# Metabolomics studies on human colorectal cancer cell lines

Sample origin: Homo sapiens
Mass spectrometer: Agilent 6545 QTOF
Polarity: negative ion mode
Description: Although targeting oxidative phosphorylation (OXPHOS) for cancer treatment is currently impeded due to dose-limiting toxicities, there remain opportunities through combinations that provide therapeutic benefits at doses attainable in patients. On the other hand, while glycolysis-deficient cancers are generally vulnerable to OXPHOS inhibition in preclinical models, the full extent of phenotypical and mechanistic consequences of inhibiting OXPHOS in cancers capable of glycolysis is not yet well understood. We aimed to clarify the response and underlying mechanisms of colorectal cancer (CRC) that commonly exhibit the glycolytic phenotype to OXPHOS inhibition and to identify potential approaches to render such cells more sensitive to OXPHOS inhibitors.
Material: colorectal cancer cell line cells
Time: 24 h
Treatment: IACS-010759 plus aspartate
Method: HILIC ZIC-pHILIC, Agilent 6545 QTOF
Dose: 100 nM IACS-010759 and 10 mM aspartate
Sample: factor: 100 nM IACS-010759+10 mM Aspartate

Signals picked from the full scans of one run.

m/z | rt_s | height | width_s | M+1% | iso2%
335.011 | 884 | 4.6e3 | 26 | - | -
405.103 | 884 | 3.6e3 | 22 | - | -
317.002 | 884 | 3.6e3 | 18 | - | -
202.048 | 885 | 9.9e3 | 28 | - | -
334.991 | 885 | 9.9e3 | 24 | - | -
202.067 | 885 | 4.8e3 | 31 | - | -
421.077 | 885 | 2.6e3 | 21 | - | -
258.940 | 886 | 3.3e3 | 26 | - | -
148.041 | 886 | 3.2e3 | 25 | - | -
187.061 | 886 | 2.9e3 | 14 | - | -
427.084 | 886 | 2.7e3 | 16 | - | -
140.072 | 887 | 4.0e3 | 23 | - | -
305.044 | 888 | 6.5e3 | 39 | - | -
265.044 | 888 | 2.2e3 | 26 | - | -
247.451 | 888 | 2.2e3 | 9 | - | -
432.010 | 888 | 2.0e3 | 11 | - | -
341.171 | 888 | 3.6e3 | 18 | - | -
252.014 | 888 | 2.7e3 | 16 | - | -
218.047 | 888 | 2.3e3 | 19 | - | -
218.022 | 888 | 2.1e3 | 31 | - | -
572.079 | 889 | 7.4e3 | 20 | 24 | -
399.095 | 889 | 4.0e3 | 18 | 29 | -
166.013 | 890 | 5.2e3 | 22 | - | -
163.040 | 890 | 4.8e3 | 28 | - | -
168.025 | 890 | 3.7e3 | 20 | - | -
93.035 | 890 | 2.0e3 | 22 | - | -
166.028 | 890 | 2.9e3 | 24 | - | -
399.118 | 890 | 2.1e3 | 14 | - | -
246.046 | 891 | 9.4e3 | 16 | - | -
78.968 | 891 | 2.9e3 | 20 | - | -
326.057 | 891 | 2.3e3 | 23 | - | -
101.036 | 892 | 5.0e3 | 22 | - | -
222.115 | 892 | 2.3e3 | 23 | - | -
444.996 | 892 | 2.7e3 | 5 | - | -
73.030 | 892 | 2.4e3 | 18 | - | -
101.025 | 893 | 1.0e4 | 23 | - | -
116.007 | 893 | 3.0e3 | 21 | - | -
247.047 | 893 | 2.7e3 | 20 | - | -
124.015 | 893 | 2.1e3 | 17 | - | -
356.032 | 894 | 4.0e3 | 20 | - | -
305.065 | 894 | 4.0e3 | 29 | - | -
163.056 | 894 | 2.8e3 | 23 | - | -
182.031 | 894 | 2.8e3 | 19 | - | -
356.052 | 894 | 2.3e3 | 14 | - | -
140.086 | 894 | 2.2e3 | 31 | - | -
61.003 | 894 | 2.2e3 | 29 | - | -
71.024 | 895 | 6.4e3 | 31 | - | -
203.054 | 895 | 2.1e3 | 32 | - | -
417.095 | 896 | 8.9e3 | 6 | - | -
222.098 | 896 | 4.4e3 | 22 | - | -
60.994 | 896 | 3.5e3 | 31 | - | -
152.996 | 896 | 3.1e3 | 17 | - | -
247.446 | 896 | 2.1e3 | 3 | - | -
477.729 | 896 | 2.0e3 | 17 | - | -
283.077 | 896 | 2.0e3 | 15 | - | -
603.986 | 897 | 2.7e3 | 5 | - | -
348.086 | 897 | 2.6e3 | 12 | - | -
201.086 | 897 | 2.1e3 | 20 | - | -
168.040 | 897 | 2.1e3 | 16 | - | -
380.998 | 897 | 2.0e3 | 39 | - | -
171.004 | 898 | 6.3e3 | 22 | - | -
331.000 | 898 | 2.8e3 | 46 | - | -
192.030 | 898 | 2.6e3 | 25 | - | -
444.997 | 901 | 3.1e3 | 3 | - | -
189.034 | 901 | 3.0e3 | 40 | - | -
211.001 | 902 | 6.5e3 | 23 | - | -
211.020 | 902 | 3.3e3 | 16 | - | -
131.007 | 903 | 2.1e3 | 183 | - | -
581.957 | 903 | 2.0e3 | 80 | - | -
418.098 | 904 | 2.7e3 | 7 | - | -
144.061 | 904 | 2.2e3 | 32 | - | -
232.094 | 905 | 2.6e3 | 26 | - | -
235.972 | 905 | 3.2e3 | 45 | - | -
122.968 | 907 | 4.4e3 | 35 | - | -
233.039 | 907 | 2.4e3 | 29 | - | -
161.058 | 907 | 2.0e3 | 11 | - | -
174.957 | 908 | 8.1e3 | 22 | - | -
245.919 | 908 | 2.2e3 | 10 | - | -
145.062 | 908 | 2.0e3 | 18 | - | -
136.951 | 909 | 6.5e3 | 40 | - | -
163.024 | 909 | 3.5e3 | 22 | - | -
247.455 | 909 | 2.2e3 | 9 | - | -
257.924 | 909 | 2.0e3 | 5 | - | -
166.070 | 910 | 3.1e3 | 40 | - | -
314.929 | 910 | 2.1e3 | 14 | - | -
127.026 | 911 | 2.9e3 | 25 | - | -
603.986 | 911 | 2.4e3 | 11 | - | -
418.076 | 912 | 6.0e3 | 24 | - | -
561.875 | 912 | 2.3e3 | 126 | - | -
156.946 | 913 | 3.4e3 | 34 | - | -
391.907 | 913 | 2.2e3 | 24 | - | -
214.072 | 913 | 7.4e3 | 41 | - | -
313.951 | 913 | 5.5e3 | 30 | - | -
190.997 | 913 | 2.1e3 | 131 | - | -
164.054 | 914 | 3.8e3 | 21 | - | -
344.999 | 914 | 3.1e3 | 83 | - | -
338.002 | 914 | 2.4e3 | 20 | - | -
310.921 | 914 | 2.1e3 | 6 | - | -
173.974 | 915 | 5.8e3 | 37 | - | -
188.955 | 915 | 2.1e3 | 28 | - | -
164.038 | 915 | 6.5e3 | 20 | - | -
325.183 | 915 | 5.6e3 | 32 | - | -
155.962 | 915 | 2.8e3 | 37 | - | -
416.110 | 915 | 2.6e3 | 26 | - | -
122.983 | 915 | 2.0e3 | 28 | - | -
311.168 | 916 | 6.1e3 | 25 | - | -
526.040 | 916 | 3.2e3 | 24 | 43 | -
325.204 | 916 | 2.9e3 | 25 | - | -
314.930 | 916 | 2.2e3 | 17 | - | -
214.090 | 917 | 3.6e3 | 43 | - | -
394.997 | 917 | 3.6e3 | 128 | - | -
315.929 | 917 | 2.1e3 | 22 | - | -
155.947 | 917 | 4.5e3 | 31 | - | -
189.076 | 917 | 2.5e3 | 71 | - | -
269.013 | 917 | 2.4e3 | 14 | - | -
354.073 | 917 | 2.1e3 | 9 | - | -
311.188 | 918 | 2.8e3 | 35 | - | -
172.018 | 918 | 2.6e3 | 11 | - | -
204.913 | 918 | 2.2e3 | 28 | - | -
128.997 | 918 | 2.0e3 | 102 | - | -
188.939 | 919 | 3.6e3 | 22 | - | -
228.931 | 919 | 2.2e3 | 24 | - | -
120.053 | 919 | 4.6e3 | 50 | - | -
347.102 | 919 | 2.5e3 | 22 | - | -
526.065 | 919 | 2.3e3 | 54 | - | -
166.069 | 920 | 3.2e3 | 20 | - | -
297.152 | 920 | 2.3e3 | 27 | - | -
247.446 | 920 | 2.2e3 | 14 | - | -
292.890 | 921 | 7.1e3 | 26 | - | -
292.911 | 921 | 3.8e3 | 28 | - | -
294.900 | 921 | 2.1e3 | 13 | - | -
358.879 | 921 | 2.0e3 | 24 | - | -
96.990 | 922 | 3.7e3 | 4 | - | -
430.972 | 922 | 2.5e3 | 254 | - | -
310.921 | 922 | 2.4e3 | 11 | - | -
326.054 | 922 | 2.1e3 | 16 | - | -
242.052 | 923 | 2.9e3 | 14 | - | -
281.002 | 925 | 3.3e3 | 61 | - | -
191.065 | 926 | 3.6e3 | 34 | - | -
159.066 | 926 | 2.1e3 | 38 | - | -
268.901 | 927 | 2.8e3 | 9 | - | -
364.910 | 928 | 2.1e3 | 20 | - | -
180.063 | 930 | 2.1e3 | 14 | - | -
290.087 | 930 | 7.1e3 | 21 | - | -
435.105 | 930 | 5.8e3 | 18 | - | -
234.923 | 930 | 5.6e3 | 33 | - | -
113.025 | 930 | 3.2e3 | 26 | - | -
233.022 | 930 | 2.7e3 | 4 | - | -
168.851 | 931 | 5.8e3 | 26 | - | -
268.900 | 931 | 3.4e3 | 42 | - | -
89.025 | 932 | 8.3e3 | 28 | - | -
172.847 | 932 | 7.4e3 | 29 | - | -
179.035 | 932 | 5.3e3 | 23 | - | -
326.061 | 932 | 4.1e3 | 18 | - | -
174.844 | 932 | 3.9e3 | 22 | - | -
287.930 | 932 | 2.9e3 | 49 | - | -
383.074 | 932 | 2.3e3 | 7 | - | -
290.906 | 932 | 2.0e3 | 47 | - | -
288.927 | 932 | 8.2e3 | 49 | 17 | -
174.828 | 932 | 7.6e3 | 22 | - | -
287.910 | 932 | 6.0e3 | 47 | - | -
179.072 | 932 | 5.8e3 | 20 | - | -
282.034 | 932 | 2.0e3 | 22 | - | -
664.115 | 933 | 6.8e3 | 20 | 27 | -
209.951 | 933 | 5.3e3 | 42 | - | -
211.931 | 933 | 4.9e3 | 43 | - | -
336.898 | 933 | 4.9e3 | 83 | - | -
170.848 | 934 | 9.4e3 | 28 | - | -
89.036 | 934 | 4.5e3 | 20 | - | -
347.098 | 934 | 2.9e3 | 4 | - | -
438.977 | 934 | 2.0e3 | 13 | - | -
361.006 | 934 | 6.7e3 | 29 | 28 | -
309.101 | 934 | 3.1e3 | 24 | - | -
87.009 | 934 | 2.9e3 | 32 | - | -
143.035 | 934 | 2.3e3 | 33 | - | -
259.919 | 934 | 2.2e3 | 8 | - | -
366.886 | 934 | 2.1e3 | 25 | - | -
283.029 | 935 | 6.6e3 | 26 | 21 | -
283.049 | 935 | 3.9e3 | 27 | - | -
361.029 | 935 | 3.8e3 | 29 | - | -
212.930 | 935 | 3.3e3 | 33 | - | -
418.098 | 935 | 3.2e3 | 16 | - | -
154.053 | 935 | 2.4e3 | 52 | - | -
216.036 | 936 | 7.4e3 | 20 | - | -
483.731 | 936 | 2.1e3 | 37 | 76 | -
160.842 | 936 | 3.5e3 | 20 | - | -
176.826 | 936 | 2.5e3 | 28 | - | -
336.919 | 936 | 2.2e3 | 30 | - | -
434.121 | 936 | 2.2e3 | 9 | - | -
312.907 | 937 | 5.5e3 | 23 | - | -
154.037 | 937 | 4.8e3 | 57 | - | -
216.053 | 937 | 4.4e3 | 20 | - | -
289.908 | 937 | 2.8e3 | 47 | - | -
111.001 | 937 | 2.2e3 | 16 | - | -
94.938 | 938 | 3.1e3 | 22 | - | -
436.109 | 938 | 2.8e3 | 12 | - | -
382.571 | 938 | 6.9e3 | 18 | - | -
94.925 | 938 | 5.7e3 | 22 | - | -
258.940 | 938 | 5.2e3 | 76 | - | -
235.007 | 938 | 3.4e3 | 552 | - | -
255.841 | 938 | 2.8e3 | 18 | - | -
347.125 | 938 | 2.3e3 | 13 | - | -
319.005 | 938 | 2.1e3 | 16 | - | -
810.066 | 938 | 2.0e3 | 18 | - | -
767.107 | 939 | 7.2e3 | 18 | 42 | -
353.078 | 939 | 5.1e3 | 34 | - | -
788.086 | 939 | 4.3e3 | 20 | - | -
258.981 | 939 | 3.9e3 | 15 | - | -
260.979 | 939 | 3.0e3 | 16 | - | -
189.039 | 939 | 2.8e3 | 55 | - | -
257.837 | 939 | 2.5e3 | 22 | - | -
253.018 | 939 | 2.2e3 | 16 | - | -
150.889 | 939 | 2.1e3 | 35 | - | -
194.923 | 939 | 2.0e3 | 18 | - | -
170.997 | 940 | 8.6e3 | 29 | - | -
197.824 | 940 | 4.2e3 | 18 | - | -
136.863 | 940 | 4.0e3 | 26 | - | -
139.015 | 940 | 2.3e3 | 42 | - | -
195.811 | 940 | 8.0e3 | 16 | - | -
171.012 | 940 | 5.0e3 | 26 | - | -
344.039 | 940 | 4.5e3 | 26 | - | -
404.013 | 940 | 4.4e3 | 20 | - | -
195.828 | 940 | 3.7e3 | 18 | - | -
314.904 | 940 | 3.1e3 | 21 | - | -
199.821 | 940 | 2.5e3 | 18 | - | -
353.100 | 940 | 2.4e3 | 20 | - | -
329.117 | 940 | 2.3e3 | 44 | - | -
252.997 | 940 | 2.1e3 | 28 | - | -
307.079 | 940 | 2.0e3 | 18 | - | -
134.865 | 941 | 9.7e3 | 26 | - | -
255.821 | 941 | 5.2e3 | 19 | - | -
339.199 | 941 | 2.9e3 | 53 | - | -
219.845 | 941 | 2.3e3 | 20 | - | -
118.914 | 941 | 2.2e3 | 20 | - | -
268.010 | 941 | 2.2e3 | 44 | - | -
330.860 | 941 | 2.1e3 | 14 | - | -
137.987 | 942 | 9.0e3 | 101 | - | -
92.928 | 942 | 6.4e3 | 21 | - | -
199.805 | 942 | 5.0e3 | 17 | - | -
434.098 | 942 | 4.7e3 | 26 | - | -
118.900 | 942 | 3.4e3 | 34 | - | -
450.028 | 942 | 3.2e3 | 20 | - | -
171.832 | 942 | 3.1e3 | 34 | - | -
338.971 | 942 | 2.6e3 | 23 | - | -
312.927 | 942 | 2.6e3 | 30 | - | -
426.078 | 942 | 2.3e3 | 24 | - | -
159.030 | 942 | 9.9e3 | 16 | - | -
352.097 | 942 | 9.3e3 | 18 | - | -
197.807 | 942 | 8.7e3 | 18 | - | -
252.034 | 942 | 6.5e3 | 27 | - | -
257.818 | 942 | 4.3e3 | 20 | - | -
342.024 | 942 | 3.9e3 | 29 | - | -
254.881 | 942 | 3.3e3 | 20 | - | -
162.838 | 942 | 3.1e3 | 18 | - | -
344.064 | 942 | 2.5e3 | 21 | - | -
208.026 | 942 | 2.3e3 | 28 | - | -
450.052 | 942 | 2.1e3 | 7 | - | -
115.040 | 943 | 5.9e3 | 16 | - | -
159.045 | 943 | 4.6e3 | 18 | - | -
330.917 | 943 | 4.1e3 | 20 | - | -
169.834 | 943 | 3.9e3 | 32 | - | -
92.940 | 943 | 3.5e3 | 21 | - | -
252.883 | 943 | 3.2e3 | 27 | - | -
326.030 | 943 | 3.1e3 | 40 | - | -
326.053 | 943 | 2.2e3 | 16 | - | -
132.882 | 944 | 4.3e3 | 28 | - | -
307.060 | 944 | 2.7e3 | 18 | - | -
373.082 | 944 | 2.6e3 | 87 | - | -
332.858 | 944 | 2.4e3 | 24 | - | -
390.018 | 944 | 2.4e3 | 28 | - | -
332.914 | 944 | 2.3e3 | 22 | - | -
97.030 | 944 | 2.1e3 | 20 | - | -
120.053 | 944 | 5.3e3 | 30 | - | -
194.906 | 944 | 3.6e3 | 53 | - | -
693.117 | 944 | 3.5e3 | 16 | 42 | -
436.109 | 944 | 3.2e3 | 13 | - | -
318.075 | 944 | 2.7e3 | 18 | - | -
234.940 | 944 | 2.5e3 | 7 | - | -
391.091 | 944 | 2.2e3 | 65 | - | -
520.044 | 944 | 2.0e3 | 14 | - | -
520.019 | 945 | 3.3e3 | 16 | 32 | -
115.053 | 945 | 2.8e3 | 20 | - | -
132.868 | 946 | 8.5e3 | 27 | - | -
134.893 | 946 | 3.2e3 | 23 | - | -
167.836 | 946 | 3.2e3 | 30 | - | -
342.046 | 946 | 2.8e3 | 24 | - | -
211.000 | 946 | 2.4e3 | 21 | - | -
416.111 | 946 | 2.0e3 | 22 | - | -
259.930 | 946 | 2.0e3 | 7 | - | -
78.930 | 946 | 9.1e3 | 24 | - | -
406.018 | 946 | 3.4e3 | 19 | - | -
288.995 | 946 | 3.2e3 | 60 | - | -
134.061 | 946 | 2.2e3 | 26 | - | -
372.051 | 947 | 3.3e3 | 17 | - | -
348.889 | 948 | 1.0e4 | 39 | - | -
418.075 | 948 | 5.7e3 | 94 | 25 | -
134.047 | 948 | 3.7e3 | 26 | - | -
258.061 | 948 | 3.1e3 | 15 | - | -
715.097 | 948 | 2.5e3 | 16 | - | -
375.140 | 948 | 2.4e3 | 15 | - | -
277.049 | 948 | 2.2e3 | 22 | - | -
257.937 | 949 | 4.4e3 | 51 | - | -
424.031 | 949 | 9.5e3 | 16 | 23 | -
350.865 | 949 | 5.0e3 | 37 | - | -
502.009 | 949 | 4.0e3 | 17 | - | -
290.087 | 949 | 3.5e3 | 5 | - | -
350.887 | 949 | 2.4e3 | 37 | - | -
348.082 | 949 | 2.3e3 | 13 | - | -
288.974 | 950 | 6.0e3 | 55 | - | -
560.898 | 950 | 4.8e3 | 16 | - | -
424.055 | 950 | 4.5e3 | 21 | - | -
368.043 | 951 | 7.5e3 | 26 | - | -
138.001 | 951 | 4.6e3 | 106 | - | -
191.017 | 951 | 2.8e3 | 66 | - | -
269.015 | 951 | 3.8e3 | 17 | - | -
267.018 | 951 | 3.5e3 | 20 | - | -
134.880 | 952 | 3.8e3 | 9 | - | -
363.088 | 952 | 2.0e3 | 14 | - | -
377.155 | 953 | 4.5e3 | 18 | - | -
224.066 | 953 | 2.3e3 | 18 | - | -
364.888 | 953 | 4.0e3 | 51 | - | -
1031.141 | 953 | 2.4e3 | 11 | - | -
1009.158 | 953 | 2.2e3 | 14 | - | -
259.935 | 953 | 2.2e3 | 4 | - | -
273.054 | 953 | 2.1e3 | 22 | - | -
285.047 | 954 | 5.5e3 | 11 | - | -
285.045 | 955 | 4.8e3 | 16 | - | -
213.088 | 955 | 3.3e3 | 19 | - | -
382.179 | 955 | 3.2e3 | 18 | - | -
377.178 | 955 | 2.5e3 | 18 | - | -
363.044 | 955 | 2.2e3 | 16 | - | -
291.085 | 955 | 1.0e4 | 19 | 12 | -
168.059 | 955 | 4.4e3 | 24 | - | -
222.083 | 955 | 3.9e3 | 14 | - | -
363.022 | 955 | 3.9e3 | 24 | - | -
202.017 | 955 | 2.2e3 | 21 | - | -
447.018 | 955 | 2.0e3 | 22 | - | -
299.023 | 955 | 2.0e3 | 7 | - | -
190.014 | 956 | 1.0e4 | 459 | - | -
168.043 | 956 | 8.4e3 | 22 | - | -
195.067 | 956 | 6.6e3 | 31 | - | -
290.068 | 956 | 5.6e3 | 20 | - | -
190.031 | 956 | 5.2e3 | 459 | - | -
576.029 | 956 | 3.3e3 | 16 | - | -
361.112 | 956 | 2.4e3 | 23 | - | -
369.063 | 957 | 7.6e3 | 22 | - | -
222.065 | 957 | 5.9e3 | 22 | - | -
361.089 | 957 | 4.2e3 | 23 | - | -
698.076 | 957 | 3.8e3 | 16 | 36 | 50
224.062 | 957 | 2.7e3 | 7 | - | -
444.995 | 957 | 2.2e3 | 5 | - | -
494.992 | 957 | 2.0e3 | 6 | - | -
383.175 | 957 | 9.3e3 | 18 | - | -
383.198 | 957 | 5.0e3 | 10 | - | -
720.057 | 957 | 2.9e3 | 16 | 37 | -
212.932 | 957 | 2.8e3 | 3 | - | -
139.015 | 957 | 2.2e3 | 39 | - | -
336.917 | 957 | 2.0e3 | 7 | - | -
123.902 | 958 | 3.2e3 | 41 | - | -
418.098 | 958 | 3.2e3 | 25 | - | -
125.900 | 959 | 2.6e3 | 28 | - | -
281.003 | 959 | 2.5e3 | 16 | - | -
219.045 | 959 | 1.0e4 | 20 | - | -
220.028 | 959 | 5.1e3 | 20 | - | -
282.064 | 960 | 4.3e3 | 26 | - | -
220.046 | 960 | 3.2e3 | 25 | - | -
766.085 | 960 | 2.4e3 | 10 | - | -
603.984 | 960 | 2.2e3 | 9 | - | -
685.082 | 961 | 2.5e3 | 20 | - | -
196.903 | 961 | 2.5e3 | 62 | - | -
366.884 | 961 | 2.1e3 | 28 | - | -
326.031 | 962 | 2.9e3 | 5 | - | -
186.088 | 962 | 2.0e3 | 26 | - | -
307.112 | 963 | 3.2e3 | 18 | - | -
165.055 | 963 | 2.5e3 | 3 | - | -
364.910 | 963 | 2.4e3 | 15 | - | -
541.079 | 964 | 4.3e3 | 3 | - | -
170.062 | 964 | 2.4e3 | 21 | - | -
684.081 | 965 | 7.5e3 | 20 | - | -
562.034 | 965 | 6.9e3 | 17 | 24 | -
281.002 | 965 | 2.9e3 | 34 | - | -
766.070 | 965 | 2.2e3 | 10 | - | -
181.088 | 966 | 4.1e3 | 26 | - | -
310.922 | 966 | 2.3e3 | 23 | - | -
331.000 | 967 | 2.3e3 | 59 | - | -
181.071 | 967 | 8.5e3 | 24 | - | -
234.923 | 967 | 5.0e3 | 33 | - | -
746.055 | 967 | 3.0e3 | 19 | - | -
542.056 | 967 | 2.4e3 | 18 | - | -
233.924 | 968 | 7.7e3 | 58 | - | -
233.942 | 968 | 4.6e3 | 57 | - | -
724.074 | 968 | 4.6e3 | 18 | 37 | -
477.728 | 968 | 2.3e3 | 57 | - | -
181.005 | 968 | 2.3e3 | 10 | - | -
526.039 | 968 | 2.0e3 | 21 | - | -
214.914 | 969 | 3.4e3 | 26 | - | -
157.051 | 969 | 3.0e3 | 26 | - | -
282.086 | 969 | 2.6e3 | 34 | - | -
235.953 | 969 | 3.9e3 | 16 | - | -
444.995 | 969 | 3.2e3 | 14 | - | -
